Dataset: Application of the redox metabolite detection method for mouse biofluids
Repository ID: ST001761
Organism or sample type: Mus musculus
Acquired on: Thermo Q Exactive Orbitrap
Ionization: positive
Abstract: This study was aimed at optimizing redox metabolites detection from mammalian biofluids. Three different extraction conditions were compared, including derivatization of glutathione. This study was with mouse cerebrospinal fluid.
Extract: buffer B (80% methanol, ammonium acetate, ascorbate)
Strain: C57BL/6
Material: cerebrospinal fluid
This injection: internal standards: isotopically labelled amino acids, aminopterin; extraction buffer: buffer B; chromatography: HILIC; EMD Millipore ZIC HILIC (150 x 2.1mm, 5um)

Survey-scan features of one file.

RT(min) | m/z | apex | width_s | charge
19.42 | 709.783 | 7.6e4 | 42 | -
19.42 | 273.167 | 4.6e4 | 65 | -
19.42 | 526.830 | 2.7e4 | 36 | -
19.42 | 612.180 | 2.2e4 | 17 | -
19.42 | 549.802 | 2.1e4 | 20 | -
19.45 | 866.722 | 4.5e4 | 38 | -
19.45 | 690.761 | 3.2e4 | 23 | -
19.45 | 188.129 | 2.5e4 | 21 | -
19.45 | 189.148 | 2.4e4 | 11 | -
19.45 | 115.075 | 2.4e4 | 24 | -
19.45 | 774.742 | 2.1e4 | 9 | -
19.47 | 519.839 | 9.2e4 | 44 | -
19.47 | 716.828 | 7.4e4 | 45 | -
19.47 | 848.718 | 6.5e4 | 39 | -
19.47 | 908.746 | 4.7e4 | 38 | -
19.47 | 128.993 | 3.4e4 | 17 | -
19.47 | 111.117 | 3.2e4 | 51 | -
19.47 | 223.096 | 2.4e4 | 26 | -
19.47 | 280.162 | 2.2e4 | 42 | -
19.47 | 332.999 | 2.2e4 | 21 | -
19.50 | 813.774 | 9.1e4 | 39 | -
19.50 | 793.765 | 7.7e4 | 41 | -
19.50 | 954.683 | 5.9e4 | 42 | -
19.50 | 917.766 | 4.8e4 | 41 | -
19.50 | 139.050 | 3.7e4 | 17 | -
19.50 | 647.780 | 3.5e4 | 45 | -
19.50 | 895.783 | 3.4e4 | 27 | -
19.50 | 800.810 | 3.2e4 | 48 | -
19.50 | 857.736 | 2.6e4 | 20 | -
19.50 | 884.791 | 2.5e4 | 48 | -
19.50 | 677.812 | 2.3e4 | 36 | -
19.50 | 136.076 | 2.0e4 | 35 | -
19.50 | 941.717 | 1.8e4 | 11 | -
19.52 | 487.841 | 6.2e4 | 56 | -
19.52 | 835.756 | 5.9e4 | 39 | -
19.52 | 853.791 | 3.8e4 | 44 | -
19.52 | 899.727 | 3.7e4 | 15 | -
19.52 | 542.320 | 3.2e4 | 15 | -
19.52 | 234.930 | 2.9e4 | 9 | -
19.55 | 581.837 | 9.3e4 | 42 | -
19.55 | 665.819 | 9.0e4 | 45 | -
19.55 | 447.849 | 6.0e4 | 42 | -
19.55 | 943.686 | 2.5e4 | 26 | -
19.55 | 708.310 | 2.1e4 | 27 | -
19.55 | 868.729 | 2.0e4 | 8 | -
19.57 | 780.801 | 8.3e4 | 41 | -
19.60 | 678.768 | 9.0e4 | 36 | -
19.60 | 928.757 | 7.6e4 | 42 | -
19.60 | 864.784 | 6.2e4 | 45 | -
19.60 | 773.754 | 4.8e4 | 27 | -
19.60 | 413.859 | 2.7e4 | 32 | -
19.60 | 805.755 | 2.4e4 | 20 | -
19.60 | 129.102 | 1.9e4 | 20 | -
19.60 | 200.172 | 1.8e4 | 9 | -
19.62 | 855.765 | 9.1e4 | 33 | -
19.62 | 718.802 | 8.6e4 | 42 | -
19.62 | 729.792 | 8.4e4 | 45 | -
19.62 | 632.846 | 8.2e4 | 44 | -
19.62 | 625.801 | 7.6e4 | 14 | -
19.62 | 866.756 | 7.5e4 | 44 | -
19.62 | 381.877 | 6.3e4 | 38 | -
19.62 | 762.765 | 5.6e4 | 42 | -
19.62 | 612.837 | 5.6e4 | 47 | -
19.62 | 128.914 | 5.3e4 | 38 | -
19.62 | 890.708 | 4.7e4 | 44 | -
19.62 | 727.819 | 4.6e4 | 48 | -
19.62 | 877.746 | 4.3e4 | 45 | -
19.62 | 888.739 | 4.1e4 | 36 | -
19.62 | 950.737 | 4.0e4 | 51 | -
19.62 | 274.935 | 3.6e4 | 35 | -
19.62 | 919.737 | 3.5e4 | 38 | -
19.62 | 838.715 | 3.3e4 | 29 | -
19.62 | 772.283 | 2.0e4 | 14 | -
19.62 | 167.081 | 1.9e4 | 9 | -
19.62 | 87.044 | 1.9e4 | 11 | -
19.65 | 603.819 | 9.3e4 | 44 | -
19.65 | 875.774 | 8.0e4 | 42 | -
19.65 | 795.736 | 5.6e4 | 35 | -
19.65 | 784.744 | 4.7e4 | 39 | -
19.65 | 382.878 | 3.6e4 | 56 | -
19.65 | 358.917 | 3.4e4 | 27 | -
19.65 | 296.051 | 2.3e4 | 30 | -
19.65 | 441.297 | 2.2e4 | 11 | -
19.65 | 128.967 | 2.1e4 | 17 | -
19.67 | 380.899 | 8.4e4 | 38 | -
19.67 | 711.755 | 8.2e4 | 39 | -
19.67 | 425.287 | 7.7e4 | 44 | -
19.67 | 870.702 | 7.7e4 | 45 | -
19.67 | 128.992 | 6.1e4 | 29 | -
19.67 | 128.962 | 5.1e4 | 27 | -
19.67 | 685.828 | 5.0e4 | 18 | -
19.67 | 217.104 | 4.8e4 | 57 | -
19.67 | 234.905 | 4.4e4 | 36 | -
19.67 | 846.746 | 4.1e4 | 38 | -
19.67 | 261.130 | 3.8e4 | 47 | -
19.67 | 128.964 | 3.3e4 | 20 | -
19.67 | 173.078 | 3.1e4 | 53 | -
19.67 | 252.025 | 2.5e4 | 21 | -
19.67 | 128.937 | 2.4e4 | 18 | -
19.67 | 178.122 | 2.4e4 | 9 | -
19.67 | 251.046 | 2.2e4 | 53 | -
19.67 | 329.015 | 1.8e4 | 14 | -
19.67 | 244.190 | 1.6e4 | 15 | -
19.70 | 749.801 | 9.5e4 | 41 | -
19.70 | 634.819 | 9.0e4 | 41 | -
19.70 | 645.810 | 8.8e4 | 24 | -
19.70 | 526.883 | 7.8e4 | 36 | -
19.70 | 707.810 | 7.7e4 | 45 | -
19.70 | 824.765 | 6.7e4 | 48 | -
19.70 | 910.721 | 6.0e4 | 39 | -
19.70 | 213.146 | 5.4e4 | 35 | -
19.70 | 769.810 | 4.7e4 | 44 | -
19.70 | 477.845 | 4.3e4 | 41 | -
19.70 | 930.728 | 3.1e4 | 33 | -
19.70 | 674.836 | 2.6e4 | 30 | -
19.70 | 425.867 | 2.6e4 | 27 | -
19.70 | 752.762 | 2.6e4 | 14 | -
19.70 | 615.311 | 2.6e4 | 21 | 2
19.70 | 216.066 | 2.2e4 | 27 | -
19.70 | 959.755 | 2.2e4 | 21 | -
19.70 | 240.096 | 2.1e4 | 11 | -
19.70 | 136.112 | 1.6e4 | 17 | -
19.73 | 466.841 | 8.7e4 | 48 | -
19.73 | 687.801 | 8.6e4 | 42 | -
19.73 | 548.865 | 7.8e4 | 30 | -
19.73 | 488.838 | 6.2e4 | 30 | -
19.73 | 166.975 | 5.1e4 | 45 | -
19.73 | 753.744 | 4.6e4 | 35 | -
19.73 | 659.776 | 4.3e4 | 35 | -
19.73 | 139.050 | 4.1e4 | 6 | -
19.73 | 319.903 | 2.8e4 | 21 | -
19.73 | 145.122 | 1.9e4 | 17 | -
19.73 | 251.070 | 1.8e4 | 9 | -
19.75 | 791.792 | 8.6e4 | 42 | -
19.75 | 886.765 | 7.7e4 | 44 | -
19.75 | 696.819 | 7.5e4 | 45 | -
19.75 | 128.960 | 6.9e4 | 24 | -
19.75 | 539.846 | 5.2e4 | 50 | -
19.75 | 811.801 | 4.1e4 | 45 | -
19.75 | 731.755 | 3.7e4 | 38 | -
19.75 | 806.728 | 3.5e4 | 47 | -
19.75 | 604.794 | 3.5e4 | 51 | -
19.75 | 759.219 | 2.5e4 | 15 | -
19.75 | 106.086 | 2.5e4 | 8 | -
19.75 | 143.081 | 2.0e4 | 26 | -
19.75 | 781.302 | 2.0e4 | 9 | -
19.75 | 168.938 | 1.9e4 | 12 | -
19.75 | 750.302 | 1.9e4 | 20 | -
19.78 | 435.854 | 5.7e4 | 41 | -
19.78 | 212.936 | 5.6e4 | 33 | -
19.78 | 817.719 | 5.5e4 | 26 | -
19.78 | 897.756 | 5.1e4 | 42 | -
19.78 | 128.915 | 4.4e4 | 18 | -
19.78 | 643.837 | 4.4e4 | 50 | -
19.78 | 859.708 | 4.3e4 | 36 | -
19.78 | 393.863 | 3.3e4 | 26 | -
19.78 | 606.292 | 2.8e4 | 15 | -
19.78 | 448.850 | 2.8e4 | 41 | -
19.78 | 876.274 | 1.9e4 | 15 | -
19.80 | 572.804 | 5.2e4 | 24 | -
19.80 | 206.943 | 4.7e4 | 75 | -
19.80 | 700.764 | 4.1e4 | 47 | -
19.80 | 261.120 | 2.9e4 | 87 | -
19.80 | 785.734 | 2.3e4 | 15 | -
19.80 | 620.435 | 1.8e4 | 9 | -
19.83 | 583.810 | 8.5e4 | 39 | -
19.83 | 802.783 | 8.3e4 | 42 | -
19.83 | 601.846 | 4.5e4 | 39 | -
19.83 | 939.746 | 4.4e4 | 33 | -
19.83 | 215.125 | 4.0e4 | 50 | -
19.83 | 699.794 | 3.0e4 | 8 | -
19.83 | 403.885 | 2.7e4 | 29 | -
19.83 | 226.097 | 2.4e4 | 158 | -
19.83 | 845.274 | 2.2e4 | 17 | -
19.83 | 187.133 | 1.8e4 | 23 | -
19.85 | 740.785 | 8.1e4 | 35 | -
19.85 | 815.747 | 7.7e4 | 41 | -
19.85 | 751.773 | 7.5e4 | 39 | -
19.85 | 550.837 | 6.9e4 | 45 | -
19.85 | 837.726 | 6.8e4 | 44 | -
19.85 | 689.773 | 6.2e4 | 21 | -
19.85 | 932.702 | 5.8e4 | 45 | -
19.85 | 822.741 | 4.1e4 | 42 | -
19.85 | 139.050 | 3.4e4 | 15 | -
19.85 | 593.830 | 2.9e4 | 42 | -
19.85 | 679.771 | 2.8e4 | 24 | -
19.85 | 741.284 | 2.6e4 | 9 | -
19.85 | 553.311 | 2.3e4 | 23 | -
19.85 | 657.777 | 2.2e4 | 9 | -
19.85 | 941.718 | 1.8e4 | 11 | -
19.88 | 551.812 | 4.7e4 | 18 | -
19.88 | 912.693 | 3.7e4 | 47 | -
19.88 | 464.857 | 3.4e4 | 45 | -
19.88 | 128.993 | 2.9e4 | 12 | -
19.88 | 635.321 | 2.5e4 | 11 | -
19.88 | 277.179 | 1.8e4 | 14 | -
19.90 | 637.778 | 3.1e4 | 20 | -
19.90 | 677.311 | 2.4e4 | 30 | -
19.93 | 868.726 | 2.5e4 | 17 | -
19.95 | 833.784 | 6.9e4 | 45 | -
